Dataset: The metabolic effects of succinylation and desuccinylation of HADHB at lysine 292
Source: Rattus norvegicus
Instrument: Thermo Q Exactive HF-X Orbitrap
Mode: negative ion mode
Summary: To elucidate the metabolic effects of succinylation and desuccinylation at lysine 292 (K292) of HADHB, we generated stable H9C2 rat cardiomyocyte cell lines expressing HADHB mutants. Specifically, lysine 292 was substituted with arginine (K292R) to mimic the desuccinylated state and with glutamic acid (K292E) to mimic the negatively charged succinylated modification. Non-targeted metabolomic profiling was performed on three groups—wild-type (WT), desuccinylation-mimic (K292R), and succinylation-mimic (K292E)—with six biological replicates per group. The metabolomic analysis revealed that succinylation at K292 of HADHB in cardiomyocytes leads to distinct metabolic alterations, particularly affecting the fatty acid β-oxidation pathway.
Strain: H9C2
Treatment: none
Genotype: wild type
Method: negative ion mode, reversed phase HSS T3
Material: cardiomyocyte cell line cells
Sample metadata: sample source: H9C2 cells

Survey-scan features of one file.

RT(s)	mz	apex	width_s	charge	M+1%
533	199.9622	7.7e5	7	-	-
533	267.2327	7.2e5	22	-	-
533	174.9332	5.5e5	4	-	-
534	146.9652	5.0e6	14	-	-
534	99.9246	3.3e6	10	-	-
534	261.9613	1.5e6	28	-	-
534	192.9574	1.5e6	16	-	-
534	136.8907	1.2e6	6	-	-
534	119.9458	1.0e6	11	-	-
534	155.8648	1.0e6	5	-	-
534	255.8217	1.0e6	7	-	-
534	143.9901	9.5e5	13	-	-
534	257.8187	9.4e5	7	-	-
534	219.8544	8.7e5	7	-	-
534	221.8522	7.9e5	17	-	-
534	181.9463	6.5e5	16	-	-
534	179.8403	6.1e5	16	-	-
534	314.9454	5.9e5	15	-	-
534	161.9126	5.7e5	9	-	-
534	89.0427	5.3e5	11	-	-
534	203.8858	5.0e5	7	-	-
535	118.9257	4.6e6	20	-	-
535	134.8934	3.2e6	7	-	-
535	179.9089	1.7e6	5	-	-
535	216.8532	1.3e6	5	-	-
535	529.9460	1.0e6	20	-	-
535	141.9351	7.4e5	8	-	-
535	156.9434	7.0e5	8	-	-
535	178.9120	6.8e5	5	-	-
535	260.9742	5.5e5	17	-	-
535	262.9588	5.4e5	16	-	-
535	611.9474	5.4e5	13	-	-
536	174.8860	8.8e5	12	-	-
536	274.4725	6.5e5	15	-	-
536	294.4803	2.5e6	17	2	22
536	255.0284	7.6e5	23	-	-
536	194.9551	4.9e5	17	-	-
536	158.9446	4.8e5	9	-	-
536	215.0322	4.8e5	12	-	-
538	96.9624	6.3e5	10	-	-
539	273.4742	1.9e6	19	-	-
539	392.1194	6.1e5	31	-	-
539	236.8871	5.8e5	25	-	-
539	524.9286	1.7e6	28	-	-
539	198.9310	7.6e5	18	-	-
540	282.9658	2.2e6	23	-	-
540	164.8350	1.8e6	44	-	-
540	313.4570	1.2e6	14	-	-
540	119.0379	6.1e5	14	-	-
540	301.9432	5.6e5	25	-	-
540	155.0337	4.7e5	12	-	-
541	140.9941	1.6e6	42	-	-
541	506.9172	7.1e5	13	-	-
542	547.9579	5.9e6	26	1	15
542	181.0085	5.4e6	35	-	-
542	112.9363	1.5e6	20	-	-
542	292.9134	1.3e6	47	-	-
542	165.0181	7.0e5	26	-	-
542	208.9137	5.1e5	38	-	-
542	160.8412	6.5e6	47	-	-
542	211.9045	9.3e5	16	-	-
542	290.9329	7.8e5	16	-	-
542	309.4576	4.7e5	17	-	-
543	189.8572	1.8e6	21	-	-
543	235.9492	9.7e5	22	-	-
543	222.8416	9.3e5	26	-	-
543	523.9425	6.2e5	21	-	-
543	159.8777	6.1e5	21	-	-
544	297.4428	1.3e6	22	-	-
544	310.8343	7.5e5	27	-	-
544	180.0582	4.8e5	10	-	-
545	116.9171	7.7e5	9	-	-
545	406.9369	7.2e5	22	-	-
545	242.2202	7.1e5	26	-	-
545	209.9324	7.1e5	26	-	-
545	268.8681	6.9e5	28	-	-
545	627.9196	5.2e5	12	-	-
545	158.8455	5.2e5	16	-	-
546	188.8620	9.9e5	31	-	-
546	390.9637	6.1e5	36	-	-
547	201.8883	7.3e5	25	-	-
548	230.8678	6.6e5	20	-	-
548	327.1133	5.7e5	46	-	-
548	225.9333	7.3e5	26	-	-
548	224.8387	6.0e5	38	-	-
548	213.0172	5.8e5	31	-	-
548	108.9009	5.5e5	5	-	-
548	177.8440	4.7e5	20	-	-
549	162.8381	5.7e6	47	-	-
549	186.8644	2.8e6	41	-	-
549	138.9978	1.6e6	44	-	-
549	332.8992	1.1e6	19	-	-
550	196.8939	3.0e6	28	-	-
550	187.8597	2.7e6	22	-	-
550	289.0091	1.3e6	22	-	-
550	364.9255	9.8e5	28	-	-
550	244.8976	5.1e5	40	-	-
551	284.8425	1.1e6	36	-	-
551	214.8793	7.6e5	9	-	-
551	558.9004	7.1e5	45	-	-
